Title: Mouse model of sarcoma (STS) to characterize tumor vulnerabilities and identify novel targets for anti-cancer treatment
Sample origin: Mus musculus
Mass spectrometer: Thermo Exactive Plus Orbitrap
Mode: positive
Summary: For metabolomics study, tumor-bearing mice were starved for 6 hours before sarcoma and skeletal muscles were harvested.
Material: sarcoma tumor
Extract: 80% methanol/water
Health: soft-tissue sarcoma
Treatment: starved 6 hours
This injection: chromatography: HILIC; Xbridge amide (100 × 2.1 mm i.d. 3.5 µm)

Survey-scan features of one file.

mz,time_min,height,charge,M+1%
554.288,2.68,1.8e5,-,-
440.373,2.68,1.8e5,-,-
85.029,2.68,1.7e5,-,-
758.570,2.68,1.7e5,1,45
106.588,2.68,1.7e5,-,-
100.084,2.68,1.6e5,-,-
562.351,2.68,1.6e5,-,-
122.060,2.68,1.5e5,-,-
314.218,2.68,1.5e5,-,-
230.140,2.68,1.4e5,-,-
128.107,2.68,1.4e5,-,-
85.025,2.68,1.3e5,-,-
806.569,2.68,1.3e5,1,58
790.559,2.68,1.3e5,-,-
678.470,2.68,1.3e5,-,-
217.155,2.68,1.2e5,-,-
599.504,2.68,1.2e5,-,-
442.389,2.68,1.2e5,-,-
786.600,2.68,1.0e5,-,-
183.186,2.68,1.0e5,-,-
885.547,2.68,1.0e5,1,66
601.519,2.68,1.0e5,-,-
221.092,2.68,9.9e4,-,-
162.055,2.68,9.1e4,-,-
814.558,2.68,8.7e4,-,-
372.260,2.68,8.6e4,-,-
597.336,2.68,8.5e4,-,-
187.144,2.68,8.1e4,-,-
674.438,2.68,8.1e4,-,-
102.055,2.68,7.4e4,-,-
493.364,2.70,4.7e5,1,29
96.044,2.70,3.9e5,-,-
131.082,2.70,3.8e5,-,-
485.359,2.70,3.4e5,1,33
72.045,2.70,2.4e5,-,-
625.520,2.70,2.0e5,1,55
812.543,2.70,1.7e5,1,43
788.544,2.70,1.6e5,1,53
420.311,2.70,1.6e5,-,-
85.026,2.70,1.6e5,-,-
203.139,2.70,1.6e5,-,-
808.512,2.70,1.3e5,1,32
78.034,2.70,1.3e5,-,-
194.081,2.70,1.2e5,-,-
622.408,2.70,1.1e5,-,-
834.526,2.70,9.2e4,1,76
284.207,2.70,7.9e4,-,-
608.392,2.70,7.6e4,-,-
876.559,2.70,7.5e4,-,-
621.333,2.70,4.1e4,-,-
256.176,2.72,4.9e5,-,-
79.041,2.72,4.1e5,-,-
384.311,2.72,1.8e5,-,-
133.086,2.72,1.7e5,-,-
623.350,2.72,1.7e5,1,21
105.045,2.72,1.2e5,-,-
594.377,2.72,1.1e5,-,-
569.393,2.72,8.7e4,-,-
217.105,2.72,8.4e4,-,-
81.053,2.72,8.2e4,-,-
440.337,2.72,7.3e4,-,-
76.039,2.72,2.6e4,-,-
173.075,2.74,3.6e5,-,-
499.058,2.74,1.4e5,-,-
813.684,2.74,1.2e5,1,63
261.131,2.74,1.2e5,-,-
497.060,2.74,9.9e4,-,-
89.060,2.74,8.5e4,-,-
240.072,2.74,8.0e4,-,-
719.058,2.74,7.4e4,-,-
636.387,2.74,5.8e4,-,-
177.112,2.74,4.8e4,-,-
573.375,2.74,3.6e4,-,-
570.356,2.76,5.1e5,1,31
243.685,2.76,3.8e5,2,21
506.361,2.76,2.9e5,1,26
526.314,2.76,2.0e5,1,23
717.062,2.76,1.6e5,-,-
327.202,2.76,1.5e5,-,-
580.361,2.76,1.5e5,1,34
134.081,2.76,1.3e5,-,-
501.055,2.76,8.9e4,-,-
392.279,2.76,8.4e4,-,-
482.421,2.76,7.7e4,-,-
391.053,2.76,7.5e4,-,-
242.087,2.76,7.4e4,-,-
269.096,2.76,6.4e4,-,-
697.366,2.76,6.2e4,-,-
140.002,2.76,5.6e4,-,-
189.040,2.76,5.2e4,-,-
287.044,2.76,4.3e4,-,-
450.048,2.76,4.3e4,-,-
714.065,2.76,4.0e4,-,-
115.958,2.76,3.6e4,-,-
105.034,2.76,3.5e4,-,-
206.045,2.76,3.4e4,-,-
495.063,2.76,3.2e4,-,-
600.402,2.76,3.0e4,-,-
388.254,2.78,3.0e5,1,19
151.097,2.78,2.4e5,-,-
